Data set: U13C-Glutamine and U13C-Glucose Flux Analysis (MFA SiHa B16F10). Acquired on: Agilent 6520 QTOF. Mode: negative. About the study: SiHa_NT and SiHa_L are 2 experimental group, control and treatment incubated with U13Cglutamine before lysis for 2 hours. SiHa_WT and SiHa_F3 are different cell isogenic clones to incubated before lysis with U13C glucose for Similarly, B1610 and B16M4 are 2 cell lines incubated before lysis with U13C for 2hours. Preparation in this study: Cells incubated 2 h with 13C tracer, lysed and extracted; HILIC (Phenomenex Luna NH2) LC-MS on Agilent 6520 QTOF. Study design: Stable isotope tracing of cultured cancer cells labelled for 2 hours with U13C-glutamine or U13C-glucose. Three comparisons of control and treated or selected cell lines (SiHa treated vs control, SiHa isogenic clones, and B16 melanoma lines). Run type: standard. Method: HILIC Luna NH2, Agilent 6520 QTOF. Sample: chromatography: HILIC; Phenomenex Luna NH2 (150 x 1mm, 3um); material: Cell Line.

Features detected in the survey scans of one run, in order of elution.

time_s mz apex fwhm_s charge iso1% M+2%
2037 176.895 9.3e2 59 - - -
2040 263.105 1.4e3 5 - - -
2042 195.039 1.2e3 10 - - -
2045 406.164 1.6e3 23 - - -
2045 234.083 9.8e2 6 - - -
2047 361.188 1.2e3 36 - - -
2047 284.268 9.3e2 38 - - -
2049 210.934 2.0e3 22 - - -
2049 277.121 1.3e3 39 - - -
2049 261.126 1.1e3 47 - - -
2050 330.994 1.2e3 52 - - -
2050 353.140 1.2e3 31 - - -
2050 264.008 1.2e3 50 - - -
2050 233.925 1.1e3 51 - - -
2051 225.080 1.4e3 67 - - -
2051 339.035 1.0e3 52 - - -
2051 304.064 1.0e3 98 - - -
2052 353.138 1.1e3 13 - - -
2053 235.181 1.1e3 45 - - -
2055 272.882 9.4e2 19 - - -
2056 120.036 1.1e3 22 - - -
2057 409.239 1.5e3 43 - - -
2057 274.881 1.2e3 31 - - -
2060 352.858 1.1e3 79 - - -
2061 248.049 9.7e2 14 - - -
2062 202.055 1.5e3 108 - - -
2062 406.159 1.5e3 25 - - -
2062 349.080 9.3e2 14 - - -
2064 272.886 1.1e3 16 - - -
2064 284.270 1.0e3 9 - - -
2066 345.091 1.3e3 6 - - -
2067 297.029 1.3e3 25 - - -
2068 442.139 1.2e3 81 - - -
2068 234.078 1.1e3 13 - - -
2070 263.099 1.1e3 12 - - -
2070 288.069 9.6e2 64 - - -
2071 257.928 1.0e3 6 - - -
2073 367.246 1.6e3 11 1 29 43
2074 276.105 1.3e3 13 - - -
2074 351.097 1.3e3 57 - - -
2075 465.154 1.7e3 11 - - -
2077 297.032 1.1e3 8 - - -
2077 261.127 1.0e3 19 - - -
2078 195.036 1.3e3 50 - - -
2079 234.082 9.7e2 33 - - -
2080 361.188 1.1e3 25 - - -
2082 409.232 1.2e3 11 - - -
2083 351.095 1.2e3 8 - - -
2085 263.105 1.4e3 34 - - -
2085 120.037 1.2e3 17 - - -
2086 353.140 1.4e3 6 - - -
2090 465.161 1.6e3 7 - - -
2090 195.910 1.1e3 7 - - -
2092 264.010 1.1e3 7 - - -
